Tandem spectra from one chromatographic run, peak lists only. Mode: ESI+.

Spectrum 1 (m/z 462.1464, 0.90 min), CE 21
53.2342 = 85; 60.1131 = 80; 61.8836 = 81; 88.5168 = 88; 95.7534 = 92; 141.0098 = 86; 144.0765 = 100

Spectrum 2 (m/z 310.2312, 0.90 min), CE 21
125.1075 = 33; 207.1855 = 56; 287.0844 = 16; 290.9356 = 17; 310.2315 = 100

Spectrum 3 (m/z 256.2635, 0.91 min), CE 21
105.9347 = 1; 194.0093 = 11; 256.2634 = 100

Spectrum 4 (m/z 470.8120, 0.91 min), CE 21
67.9866 = 20; 153.8489 = 17; 184.0583 = 17; 203.0856 = 100; 264.9030 = 21

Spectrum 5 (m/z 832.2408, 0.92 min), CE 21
133.9287 = 4; 139.9287 = 4; 149.0450 = 6; 221.0846 = 10; 239.0951 = 11; 281.0513 = 8; 299.0617 = 22; 307.7421 = 4; 355.0702 = 57; 359.0296 = 12; 387.1849 = 5; 415.0367 = 7; 429.0874 = 5; 503.1067 = 5; 832.2412 = 100

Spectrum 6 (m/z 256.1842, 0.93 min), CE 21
57.0455 = 2; 115.9889 = 2; 121.8358 = 2; 122.0057 = 1; 190.8065 = 2; 194.0093 = 12; 202.0652 = 2; 203.0851 = 9; 256.1840 = 100

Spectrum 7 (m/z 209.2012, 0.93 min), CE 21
53.9835 = 2; 149.0232 = 3; 188.0670 = 2; 203.0858 = 11; 209.2012 = 100

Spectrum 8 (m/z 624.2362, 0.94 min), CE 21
71.0761 = 19; 202.0773 = 100; 203.0855 = 20; 221.0850 = 29; 239.0936 = 23; 295.1024 = 31; 434.3864 = 18; 456.3459 = 19; 481.3381 = 21; 498.2218 = 21; 624.2338 = 45

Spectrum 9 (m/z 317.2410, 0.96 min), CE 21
66.0822 = 19; 102.1278 = 67; 202.0775 = 100; 203.0873 = 20; 242.0700 = 16; 297.0084 = 17; 309.0171 = 16

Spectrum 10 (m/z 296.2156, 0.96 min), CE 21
90.9766 = 11; 125.1074 = 18; 157.9028 = 7; 202.0777 = 36; 203.0844 = 12; 207.1853 = 48; 243.9503 = 7; 296.2151 = 100

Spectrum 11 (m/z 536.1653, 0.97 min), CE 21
57.0522 = 27; 130.1250 = 22; 135.1124 = 29; 189.0104 = 21; 202.0781 = 100; 203.0830 = 35; 281.0515 = 33; 298.1641 = 22; 299.0621 = 69; 415.0363 = 28; 536.1655 = 93

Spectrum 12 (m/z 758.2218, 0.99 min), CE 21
149.0446 = 8; 167.0554 = 3; 184.0735 = 2; 221.0836 = 5; 225.0427 = 5; 239.0948 = 6; 260.7481 = 2; 281.0517 = 10; 285.0105 = 2; 299.0419 = 3; 299.0620 = 29; 341.0174 = 4; 355.0693 = 13; 359.0285 = 14; 415.0372 = 12; 429.0888 = 11; 503.1072 = 13; 758.2213 = 100

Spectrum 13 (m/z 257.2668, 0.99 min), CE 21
51.7581 = 7; 59.6107 = 8; 73.7555 = 8; 76.5572 = 7; 257.2664 = 100

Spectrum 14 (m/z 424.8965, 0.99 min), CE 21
51.0723 = 32; 138.1364 = 34; 158.9641 = 100; 310.7655 = 40; 395.2066 = 39; 424.8974 = 60

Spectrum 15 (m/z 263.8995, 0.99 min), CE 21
98.9763 = 84; 128.1080 = 78; 146.0674 = 100; 219.2343 = 87; 243.3064 = 75; 251.0838 = 82; 261.9847 = 90

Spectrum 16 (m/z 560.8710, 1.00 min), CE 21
63.0199 = 94; 204.1480 = 84; 273.7322 = 80; 466.0827 = 100; 506.8795 = 94

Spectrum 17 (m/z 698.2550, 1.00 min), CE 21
221.0847 = 28; 225.0422 = 33; 239.0950 = 48; 295.1037 = 36; 299.0632 = 14; 369.1224 = 25; 698.2557 = 100

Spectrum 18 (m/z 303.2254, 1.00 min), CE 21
102.1277 = 100; 211.7639 = 45; 230.1886 = 54; 261.1728 = 60; 267.0387 = 51; 272.2478 = 53

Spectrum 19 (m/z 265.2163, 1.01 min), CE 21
52.9547 = 51; 63.0180 = 36; 88.9050 = 41; 94.0684 = 46; 265.2162 = 100

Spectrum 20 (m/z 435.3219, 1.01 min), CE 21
64.0585 = 89; 73.9521 = 85; 101.1364 = 100; 109.1152 = 92; 308.7877 = 97

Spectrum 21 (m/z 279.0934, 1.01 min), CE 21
57.0699 = 10; 62.9979 = 7; 149.0233 = 100; 167.0341 = 29; 202.1374 = 8; 218.2707 = 8; 251.8188 = 8; 279.0929 = 71

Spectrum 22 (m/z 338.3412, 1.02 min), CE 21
50.8754 = 9; 63.7171 = 9; 70.6935 = 9; 81.0563 = 9; 102.1504 = 9; 117.7208 = 9; 164.3841 = 8; 198.3806 = 8; 256.2625 = 12; 338.3419 = 100

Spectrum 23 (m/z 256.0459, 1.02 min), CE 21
194.0093 = 57; 256.0457 = 100

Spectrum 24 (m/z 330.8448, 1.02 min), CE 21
66.9538 = 88; 72.1011 = 81; 84.0054 = 95; 107.1134 = 95; 110.1174 = 87; 112.1446 = 100; 330.8437 = 91

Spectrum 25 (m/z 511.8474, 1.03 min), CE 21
54.9803 = 100; 61.9693 = 85; 112.0909 = 82; 351.2547 = 87; 396.4622 = 86; 493.4773 = 84

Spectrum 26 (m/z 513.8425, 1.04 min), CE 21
153.8668 = 20; 182.8351 = 17; 203.0852 = 100; 257.8116 = 19; 260.8886 = 17; 272.2966 = 17; 280.0826 = 18; 312.1890 = 17

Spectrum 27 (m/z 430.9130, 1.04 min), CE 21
59.9946 = 37; 67.0030 = 48; 73.0331 = 41; 80.0103 = 37; 98.9842 = 93; 158.8240 = 40; 158.9640 = 100; 208.9534 = 54; 248.2871 = 41

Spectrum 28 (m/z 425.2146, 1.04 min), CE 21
114.0341 = 21; 125.0915 = 20; 131.9503 = 17; 158.9641 = 39; 174.8296 = 22; 203.0858 = 100; 241.8119 = 16; 371.0652 = 17; 425.2148 = 79

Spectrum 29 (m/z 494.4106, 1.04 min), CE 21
133.8774 = 86; 167.2037 = 76; 216.9756 = 74; 270.7375 = 100

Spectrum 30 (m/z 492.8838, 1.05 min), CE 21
102.1277 = 100; 106.8803 = 7; 108.9541 = 9; 137.0542 = 10; 158.9643 = 21; 203.0855 = 48; 273.9587 = 9; 314.2438 = 8; 323.0027 = 10; 423.4122 = 8

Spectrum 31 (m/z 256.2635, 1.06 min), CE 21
59.0373 = 1; 77.9815 = 1; 88.8605 = 1; 107.0105 = 1; 137.9894 = 1; 194.0091 = 10; 203.0851 = 8; 256.2633 = 100

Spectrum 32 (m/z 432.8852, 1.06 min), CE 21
63.0147 = 18; 84.0623 = 20; 98.9841 = 51; 101.9964 = 22; 126.8635 = 20; 127.0211 = 19; 165.0846 = 21; 203.0852 = 100; 208.2367 = 20; 233.7955 = 19; 304.3742 = 21; 359.2910 = 19; 432.8852 = 39

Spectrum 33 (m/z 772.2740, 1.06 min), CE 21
98.9221 = 30; 141.8828 = 36; 194.0687 = 40; 355.4016 = 37; 377.1744 = 40; 772.2759 = 100

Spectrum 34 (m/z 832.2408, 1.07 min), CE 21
149.0446 = 5; 221.0851 = 14; 239.0953 = 10; 253.9044 = 5; 281.0507 = 10; 285.0099 = 8; 299.0619 = 19; 355.0701 = 71; 415.0365 = 10; 429.0882 = 6; 832.2411 = 100

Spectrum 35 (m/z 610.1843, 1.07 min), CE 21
68.0076 = 8; 73.0447 = 8; 186.8820 = 8; 198.8721 = 9; 221.0841 = 16; 221.2259 = 8; 281.0501 = 10; 299.0613 = 14; 355.0703 = 85; 610.1834 = 100

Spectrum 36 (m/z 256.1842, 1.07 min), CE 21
194.0094 = 14; 256.1842 = 100

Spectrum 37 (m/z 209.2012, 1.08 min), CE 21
149.0237 = 3; 209.2012 = 100

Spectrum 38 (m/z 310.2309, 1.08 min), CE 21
67.9192 = 14; 125.1071 = 24; 151.1285 = 12; 207.1865 = 16; 310.2308 = 100

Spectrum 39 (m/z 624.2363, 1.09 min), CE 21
99.0061 = 18; 123.1144 = 16; 203.0852 = 100; 221.0844 = 34; 239.0949 = 31; 295.1037 = 25; 624.2380 = 50

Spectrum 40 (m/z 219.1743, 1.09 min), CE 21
72.0574 = 5; 134.8974 = 5; 203.0859 = 27; 205.2276 = 5; 219.1743 = 100

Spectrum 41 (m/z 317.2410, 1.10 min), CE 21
102.1278 = 75; 111.9045 = 18; 114.1525 = 20; 134.9855 = 18; 203.0853 = 100; 300.3279 = 17

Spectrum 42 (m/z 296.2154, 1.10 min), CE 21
80.8741 = 5; 90.9766 = 14; 125.1075 = 23; 165.8811 = 6; 187.8984 = 5; 207.1853 = 34; 280.9236 = 5; 296.2155 = 100

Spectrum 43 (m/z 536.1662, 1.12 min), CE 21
108.9741 = 27; 225.7909 = 24; 227.1083 = 26; 299.0623 = 82; 536.1647 = 100

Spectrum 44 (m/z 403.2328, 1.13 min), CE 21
73.4429 = 98; 74.5584 = 98; 78.6334 = 86; 131.1038 = 98; 134.6851 = 100; 169.6751 = 93; 189.6327 = 97

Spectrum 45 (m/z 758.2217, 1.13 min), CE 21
149.0447 = 6; 167.0552 = 5; 221.0843 = 4; 225.0427 = 5; 239.0949 = 7; 281.0505 = 9; 299.0617 = 29; 341.0176 = 4; 344.9780 = 2; 355.0699 = 11; 359.0286 = 17; 415.0367 = 9; 418.1746 = 2; 429.0881 = 11; 503.1065 = 9; 603.2476 = 2; 728.3681 = 2; 758.2210 = 100

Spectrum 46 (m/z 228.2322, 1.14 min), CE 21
81.0167 = 5; 113.0831 = 6; 143.9898 = 6; 228.2322 = 100

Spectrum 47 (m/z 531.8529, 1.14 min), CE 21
60.9694 = 87; 91.8783 = 89; 102.9269 = 83; 266.0905 = 78; 273.1440 = 87; 315.9670 = 78; 397.2473 = 82; 409.4940 = 100

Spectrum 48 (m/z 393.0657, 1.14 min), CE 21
71.0857 = 44; 87.0889 = 34; 149.0234 = 100; 150.0266 = 82; 153.9903 = 33; 168.0381 = 40; 215.9180 = 47; 248.9145 = 92; 290.9608 = 64; 308.9727 = 52; 393.0662 = 98

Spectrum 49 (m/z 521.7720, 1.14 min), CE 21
59.0204 = 13; 73.9354 = 13; 105.1140 = 12; 164.1178 = 14; 203.0851 = 100; 221.0614 = 14; 330.8446 = 24

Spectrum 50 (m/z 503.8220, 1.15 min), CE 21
54.9164 = 82; 55.9436 = 84; 60.9929 = 89; 67.9780 = 87; 71.0944 = 91; 135.0495 = 83; 139.8392 = 81; 172.0142 = 100; 260.9291 = 88; 423.3321 = 96

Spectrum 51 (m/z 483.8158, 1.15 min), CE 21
168.9776 = 17; 191.8368 = 17; 203.0852 = 100; 469.8017 = 27

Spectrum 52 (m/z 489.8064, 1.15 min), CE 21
55.0205 = 88; 55.3125 = 90; 59.3973 = 100; 61.5233 = 92; 61.6867 = 91; 66.4993 = 86; 92.6578 = 89; 103.3811 = 91; 114.9133 = 96; 116.2094 = 83; 116.4385 = 96; 122.8245 = 98; 388.4321 = 97

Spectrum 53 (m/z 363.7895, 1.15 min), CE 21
158.9649 = 73; 197.8584 = 66; 234.2085 = 83; 257.0323 = 79; 318.7930 = 100

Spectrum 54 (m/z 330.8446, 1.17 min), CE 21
71.9526 = 11; 80.0272 = 12; 120.9709 = 12; 136.9126 = 13; 172.0993 = 14; 202.0775 = 100; 203.0838 = 27; 330.8461 = 23

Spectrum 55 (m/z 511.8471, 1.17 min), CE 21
202.0780 = 100; 203.0822 = 18; 213.1953 = 14; 216.1202 = 13; 230.0256 = 14; 277.9374 = 12; 298.9557 = 15; 336.6598 = 14

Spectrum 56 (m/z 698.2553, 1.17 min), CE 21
149.0453 = 19; 157.8756 = 16; 160.1592 = 15; 221.0849 = 34; 225.0428 = 31; 239.0946 = 17; 243.2060 = 14; 295.1034 = 34; 369.1235 = 19; 508.6003 = 17; 698.2542 = 100

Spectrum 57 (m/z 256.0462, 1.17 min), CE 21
73.0219 = 7; 118.9099 = 8; 182.7838 = 7; 194.0093 = 60; 202.0778 = 59; 203.0847 = 8; 256.0458 = 100

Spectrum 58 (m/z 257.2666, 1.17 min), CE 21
67.9363 = 6; 168.1264 = 7; 202.0776 = 41; 203.0848 = 7; 257.2672 = 100

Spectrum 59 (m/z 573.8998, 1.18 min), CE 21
70.0163 = 72; 82.0365 = 64; 230.2367 = 75; 355.4160 = 79; 482.1583 = 100; 568.4339 = 63

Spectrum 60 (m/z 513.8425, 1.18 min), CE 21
55.0764 = 17; 68.9516 = 15; 125.0232 = 13; 202.0776 = 100; 203.0822 = 22; 254.8407 = 15; 484.5873 = 15; 489.8080 = 17

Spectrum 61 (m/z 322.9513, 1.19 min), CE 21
64.9564 = 14; 140.9257 = 14; 202.0777 = 100; 203.0852 = 29; 215.1094 = 17; 236.8783 = 23; 253.1394 = 15; 259.1088 = 14; 281.9112 = 49; 322.9510 = 41

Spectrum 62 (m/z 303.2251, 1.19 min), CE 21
70.0821 = 14; 77.9922 = 12; 102.1279 = 22; 149.8300 = 16; 187.8674 = 14; 195.9079 = 12; 202.0778 = 100; 203.0849 = 17; 204.7809 = 13

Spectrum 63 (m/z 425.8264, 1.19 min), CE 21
83.9419 = 14; 161.2086 = 18; 202.0775 = 100; 203.0833 = 20; 281.0689 = 17; 420.9607 = 16

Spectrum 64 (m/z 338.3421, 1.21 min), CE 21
71.9517 = 15; 127.0607 = 12; 127.9982 = 13; 163.0004 = 15; 176.9662 = 12; 186.8531 = 13; 215.7622 = 12; 338.3417 = 100

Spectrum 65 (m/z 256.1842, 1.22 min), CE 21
67.0525 = 2; 75.9369 = 2; 145.8476 = 2; 154.1519 = 2; 194.0094 = 11; 210.8386 = 2; 256.1841 = 100

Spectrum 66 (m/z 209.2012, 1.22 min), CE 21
48.0602 = 2; 110.9221 = 2; 149.0232 = 3; 209.2012 = 100

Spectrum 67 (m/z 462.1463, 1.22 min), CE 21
75.9084 = 92; 106.8473 = 100; 187.9678 = 86; 291.6978 = 94; 296.9421 = 98

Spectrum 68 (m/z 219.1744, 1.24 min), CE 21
70.9195 = 4; 160.1373 = 5; 169.0097 = 4; 219.1740 = 100

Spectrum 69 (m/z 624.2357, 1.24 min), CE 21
101.9102 = 36; 141.8167 = 35; 225.0432 = 49; 278.7409 = 38; 369.1207 = 64; 422.4940 = 36; 432.4081 = 41; 624.2339 = 100

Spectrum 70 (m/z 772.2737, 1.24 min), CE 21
141.0472 = 19; 141.8440 = 18; 203.0857 = 100; 225.0433 = 21; 406.9624 = 19; 500.4333 = 19; 772.2718 = 45

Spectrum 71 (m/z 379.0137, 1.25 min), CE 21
55.0492 = 41; 83.0563 = 47; 88.9995 = 44; 92.0313 = 42; 98.0033 = 42; 101.9664 = 43; 113.0315 = 35; 130.1213 = 42; 133.8544 = 41; 140.8844 = 39; 156.9396 = 47; 174.0264 = 44; 337.9759 = 56; 379.0138 = 100

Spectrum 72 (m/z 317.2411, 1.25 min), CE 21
58.0297 = 25; 64.9776 = 30; 102.1278 = 100; 131.1685 = 25; 225.2503 = 27; 271.7954 = 28; 299.1622 = 30

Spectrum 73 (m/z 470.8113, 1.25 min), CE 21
58.0225 = 68; 119.9842 = 65; 170.0285 = 69; 202.0898 = 100; 223.9513 = 67; 258.8037 = 66; 266.2556 = 73; 267.1199 = 64; 272.1598 = 66

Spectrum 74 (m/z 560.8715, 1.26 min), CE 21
68.0140 = 16; 98.0397 = 15; 103.9945 = 16; 112.9569 = 18; 117.0671 = 18; 146.0006 = 18; 169.9637 = 17; 203.0849 = 100; 258.2888 = 19; 304.7430 = 18

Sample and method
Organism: Homo sapiens; human cytomegalovirus
Acquired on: Thermo Orbitrap Exploris 240
Treatment: HCMV infection with vehicle (water)
Strain: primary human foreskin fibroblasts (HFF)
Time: 72 hours post infection
Material: cultured primary fibroblast cells
Method: positive mode, reversed phase C18
Sample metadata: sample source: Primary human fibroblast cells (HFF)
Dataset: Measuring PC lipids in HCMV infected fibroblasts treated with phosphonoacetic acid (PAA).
